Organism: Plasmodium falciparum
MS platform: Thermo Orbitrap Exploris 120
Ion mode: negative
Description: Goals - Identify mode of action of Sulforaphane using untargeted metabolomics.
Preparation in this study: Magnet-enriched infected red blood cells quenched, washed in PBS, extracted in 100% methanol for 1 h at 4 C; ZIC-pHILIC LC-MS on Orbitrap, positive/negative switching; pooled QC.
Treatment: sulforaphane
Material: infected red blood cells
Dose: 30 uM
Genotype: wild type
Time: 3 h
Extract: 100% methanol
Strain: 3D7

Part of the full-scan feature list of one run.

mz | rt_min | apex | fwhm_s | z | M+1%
519.344 | 17.83 | 1.1e5 | 7 | - | -
242.176 | 17.83 | 1.0e5 | 14 | - | -
94.982 | 17.83 | 8.4e4 | 12 | - | -
473.311 | 17.83 | 8.3e4 | 15 | - | -
134.865 | 17.83 | 8.1e4 | 9 | - | -
358.145 | 17.83 | 7.4e4 | 13 | - | -
646.394 | 17.83 | 7.3e4 | 11 | 2 | 119
517.319 | 17.83 | 7.2e4 | 7 | - | -
221.155 | 17.84 | 6.3e5 | 28 | - | -
548.312 | 17.84 | 5.1e5 | 8 | - | -
569.265 | 17.84 | 4.6e5 | 4 | - | -
591.343 | 17.84 | 3.6e5 | 13 | 1 | 31
647.242 | 17.84 | 1.9e5 | 5 | - | -
285.134 | 17.84 | 1.6e5 | 15 | - | -
308.057 | 17.84 | 1.2e5 | 16 | - | -
238.892 | 17.84 | 1.0e5 | 8 | - | -
225.150 | 17.84 | 9.7e4 | 14 | - | -
371.157 | 17.86 | 6.6e5 | 13 | 1 | 15
178.067 | 17.86 | 5.5e5 | 10 | 2 | 17
623.334 | 17.86 | 2.9e5 | 8 | 1 | 43
703.432 | 17.86 | 2.8e5 | 6 | 1 | 38
75.278 | 17.86 | 2.8e5 | 5 | - | -
589.328 | 17.86 | 1.4e5 | 13 | - | -
193.080 | 17.86 | 1.4e5 | 5 | - | -
439.140 | 17.86 | 9.1e4 | 15 | - | -
524.327 | 17.86 | 8.9e4 | 12 | - | -
823.493 | 17.86 | 7.8e4 | 5 | - | -
488.309 | 17.87 | 5.9e5 | 15 | 1 | 9
399.188 | 17.87 | 4.5e5 | 10 | 1 | 15
96.970 | 17.87 | 4.5e5 | 28 | - | -
261.137 | 17.87 | 3.5e5 | 12 | 1 | 23
713.474 | 17.87 | 3.2e5 | 9 | - | -
479.180 | 17.87 | 2.4e5 | 17 | - | -
787.532 | 17.87 | 2.3e5 | 12 | - | -
224.166 | 17.87 | 1.7e5 | 16 | - | -
335.902 | 17.87 | 1.2e5 | 8 | - | -
186.073 | 17.87 | 1.0e5 | 5 | - | -
563.312 | 17.87 | 1.0e5 | 9 | - | -
529.127 | 17.87 | 9.9e4 | 15 | - | -
834.529 | 17.87 | 9.1e4 | 8 | - | -
543.143 | 17.87 | 9.1e4 | 11 | - | -
328.155 | 17.87 | 8.4e4 | 12 | - | -
355.187 | 17.87 | 8.3e4 | 13 | - | -
790.550 | 17.87 | 8.0e4 | 16 | - | -
103.040 | 17.87 | 7.2e4 | 58 | - | -
490.874 | 17.87 | 6.7e4 | 8 | - | -
199.090 | 17.89 | 7.1e5 | 10 | 2 | 24
451.150 | 17.89 | 5.9e5 | 15 | - | -
810.529 | 17.89 | 3.4e5 | 32 | 1 | 55
171.139 | 17.89 | 3.4e5 | 15 | - | -
277.145 | 17.89 | 3.1e5 | 8 | 1 | 16
185.155 | 17.89 | 1.9e5 | 11 | - | -
207.139 | 17.89 | 1.6e5 | 15 | - | -
276.932 | 17.89 | 1.6e5 | 15 | - | -
176.936 | 17.89 | 1.4e5 | 27 | - | -
244.985 | 17.89 | 1.3e5 | 9 | - | -
198.954 | 17.89 | 1.2e5 | 23 | - | -
185.118 | 17.89 | 8.8e4 | 17 | - | -
236.166 | 17.89 | 7.2e4 | 9 | - | -
549.306 | 17.90 | 6.7e5 | 22 | 1 | 38
465.165 | 17.90 | 4.5e5 | 14 | 1 | 22
288.156 | 17.90 | 3.3e5 | 18 | - | -
627.283 | 17.90 | 2.2e5 | 12 | - | -
306.076 | 17.90 | 1.4e5 | 15 | - | -
655.321 | 17.90 | 1.1e5 | 15 | - | -
531.335 | 17.90 | 1.0e5 | 10 | - | -
257.176 | 17.90 | 8.3e4 | 11 | - | -
663.426 | 17.90 | 8.2e4 | 13 | - | -
225.153 | 17.90 | 7.6e4 | 7 | - | -
215.165 | 17.90 | 7.4e4 | 7 | - | -
223.134 | 17.90 | 7.0e4 | 10 | - | -
750.494 | 17.90 | 6.9e4 | 10 | - | -
418.251 | 17.90 | 6.6e4 | 10 | - | -
531.255 | 17.92 | 2.8e5 | 12 | 1 | 37
361.260 | 17.92 | 1.9e5 | 11 | - | -
294.135 | 17.92 | 1.4e5 | 9 | - | -
579.289 | 17.92 | 1.3e5 | 6 | - | -
206.155 | 17.92 | 1.2e5 | 23 | - | -
190.135 | 17.92 | 1.0e5 | 19 | - | -
699.477 | 17.92 | 9.5e4 | 15 | - | -
278.140 | 17.92 | 7.7e4 | 5 | - | -
495.323 | 17.93 | 4.0e5 | 24 | - | -
336.898 | 17.93 | 2.8e5 | 18 | - | -
391.296 | 17.93 | 1.6e5 | 32 | - | -
121.041 | 17.93 | 1.6e5 | 30 | - | -
330.050 | 17.93 | 8.6e4 | 15 | - | -
229.207 | 17.93 | 8.2e4 | 5 | - | -
94.979 | 17.93 | 7.8e4 | 19 | - | -
199.134 | 17.93 | 7.0e4 | 16 | - | -
226.994 | 17.93 | 6.7e4 | 9 | - | -
76.970 | 17.95 | 6.5e5 | 15 | - | -
75.278 | 17.95 | 6.4e5 | 5 | - | -
580.284 | 17.95 | 3.7e5 | 12 | 1 | 30
82.279 | 17.95 | 1.5e5 | 8 | - | -
452.152 | 17.95 | 1.3e5 | 15 | - | -
535.290 | 17.95 | 1.2e5 | 11 | - | -
258.921 | 17.95 | 1.2e5 | 11 | - | -
864.569 | 17.95 | 1.1e5 | 14 | - | -
794.556 | 17.95 | 9.6e4 | 8 | - | -
124.040 | 17.95 | 9.3e4 | 72 | - | -
96.985 | 17.95 | 9.3e4 | 9 | - | -
294.982 | 17.95 | 9.2e4 | 9 | - | -
694.370 | 17.95 | 8.3e4 | 5 | - | -
275.935 | 17.95 | 8.2e4 | 12 | - | -
230.986 | 17.95 | 8.1e4 | 11 | - | -
715.511 | 17.95 | 8.0e4 | 8 | - | -
255.241 | 17.95 | 7.6e4 | 6 | - | -
661.422 | 17.95 | 7.2e4 | 7 | - | -
129.092 | 17.95 | 6.9e4 | 25 | - | -
91.040 | 17.96 | 1.5e5 | 26 | - | -
101.061 | 17.96 | 1.1e5 | 31 | - | -
274.181 | 17.96 | 9.3e4 | 21 | - | -
95.980 | 17.98 | 4.5e5 | 16 | - | -
96.977 | 17.98 | 2.8e5 | 14 | - | -
597.301 | 17.98 | 2.4e5 | 10 | - | -
499.204 | 17.98 | 1.3e5 | 14 | - | -
889.588 | 17.98 | 1.2e5 | 6 | - | -
853.451 | 17.98 | 1.1e5 | 11 | - | -
235.170 | 17.98 | 1.1e5 | 14 | - | -
333.207 | 17.98 | 1.1e5 | 7 | - | -
764.508 | 17.98 | 8.7e4 | 10 | - | -
462.246 | 17.99 | 3.8e5 | 15 | - | -
137.024 | 17.99 | 1.6e5 | 7 | - | -
496.326 | 17.99 | 1.4e5 | 24 | - | -
777.522 | 17.99 | 8.3e4 | 14 | - | -
181.992 | 17.99 | 6.6e4 | 8 | - | -
776.478 | 18.01 | 2.1e5 | 30 | - | -
277.194 | 18.01 | 1.7e5 | 8 | - | -
633.176 | 18.01 | 1.1e5 | 13 | - | -
235.134 | 18.01 | 1.0e5 | 18 | - | -
199.145 | 18.01 | 1.0e5 | 21 | - | -
130.051 | 18.01 | 8.3e4 | 282 | - | -
718.530 | 18.01 | 7.5e4 | 10 | - | -
280.236 | 18.02 | 1.1e5 | 20 | - | -
79.958 | 18.02 | 8.7e4 | 10 | - | -
746.402 | 18.02 | 8.6e4 | 9 | - | -
463.249 | 18.04 | 1.2e5 | 11 | - | -
709.371 | 18.04 | 8.2e4 | 12 | - | -
488.272 | 18.06 | 2.4e5 | 20 | - | -
286.177 | 18.06 | 2.1e5 | 17 | - | -
307.222 | 18.06 | 1.7e5 | 5 | - | -
863.565 | 18.06 | 1.6e5 | 18 | - | -
253.145 | 18.06 | 1.4e5 | 35 | - | -
298.247 | 18.06 | 1.4e5 | 18 | - | -
641.091 | 18.06 | 1.0e5 | 20 | - | -
203.074 | 18.06 | 6.9e4 | 7 | - | -
230.155 | 18.07 | 4.7e5 | 12 | 1 | 20
233.155 | 18.07 | 3.1e5 | 6 | - | -
451.312 | 18.07 | 2.5e5 | 13 | - | -
276.197 | 18.07 | 1.9e5 | 11 | - | -
291.210 | 18.07 | 1.8e5 | 10 | - | -
714.478 | 18.07 | 1.6e5 | 9 | - | -
750.544 | 18.07 | 1.5e5 | 35 | - | -
185.106 | 18.07 | 1.1e5 | 10 | - | -
845.562 | 18.07 | 1.1e5 | 8 | - | -
876.689 | 18.07 | 8.6e4 | 7 | - | -
138.020 | 18.09 | 6.1e5 | 14 | - | -
789.548 | 18.09 | 4.0e5 | 29 | - | -
277.172 | 18.09 | 1.6e5 | 12 | - | -
222.158 | 18.09 | 1.5e5 | 5 | - | -
341.281 | 18.09 | 1.3e5 | 22 | - | -
207.150 | 18.09 | 1.3e5 | 18 | - | -
403.249 | 18.09 | 1.2e5 | 9 | - | -
168.050 | 18.09 | 1.1e5 | 16 | - | -
786.530 | 18.10 | 4.0e5 | 29 | - | -
82.279 | 18.10 | 4.0e5 | 9 | - | -
965.666 | 18.10 | 3.9e5 | 20 | 1 | 76
888.586 | 18.10 | 3.4e5 | 24 | 1 | 50
618.391 | 18.10 | 3.2e5 | 33 | - | -
227.209 | 18.10 | 2.9e5 | 7 | - | -
168.030 | 18.10 | 2.4e5 | 12 | - | -
236.129 | 18.10 | 2.3e5 | 24 | - | -
255.242 | 18.10 | 2.3e5 | 14 | - | -
482.329 | 18.10 | 2.0e5 | 15 | - | -
714.508 | 18.10 | 1.8e5 | 33 | - | -
405.265 | 18.10 | 1.7e5 | 12 | - | -
757.517 | 18.10 | 1.7e5 | 15 | - | -
248.080 | 18.10 | 1.4e5 | 13 | - | -
597.423 | 18.10 | 1.3e5 | 18 | - | -
87.045 | 18.10 | 1.3e5 | 150 | - | -
250.145 | 18.12 | 7.5e5 | 16 | - | -
75.390 | 18.12 | 6.9e5 | 20 | - | -
381.203 | 18.12 | 5.9e5 | 18 | 1 | 31
746.538 | 18.12 | 5.3e5 | 21 | 1 | 27
761.511 | 18.12 | 4.5e5 | 21 | - | -
229.209 | 18.12 | 4.4e5 | 16 | - | -
738.513 | 18.12 | 4.4e5 | 13 | - | -
570.383 | 18.12 | 3.4e5 | 9 | - | -
292.192 | 18.12 | 3.1e5 | 26 | - | -
632.173 | 18.12 | 2.7e5 | 22 | - | -
267.109 | 18.12 | 2.4e5 | 26 | - | -
695.508 | 18.12 | 2.3e5 | 11 | - | -
421.227 | 18.12 | 2.3e5 | 20 | - | -
625.419 | 18.12 | 2.2e5 | 18 | - | -
584.399 | 18.12 | 2.0e5 | 16 | - | -
84.285 | 18.12 | 2.0e5 | 25 | - | -
502.288 | 18.12 | 1.9e5 | 12 | - | -
239.067 | 18.12 | 1.9e5 | 5 | - | -
451.831 | 18.12 | 1.8e5 | 5 | - | -
246.150 | 18.12 | 1.7e5 | 31 | - | -
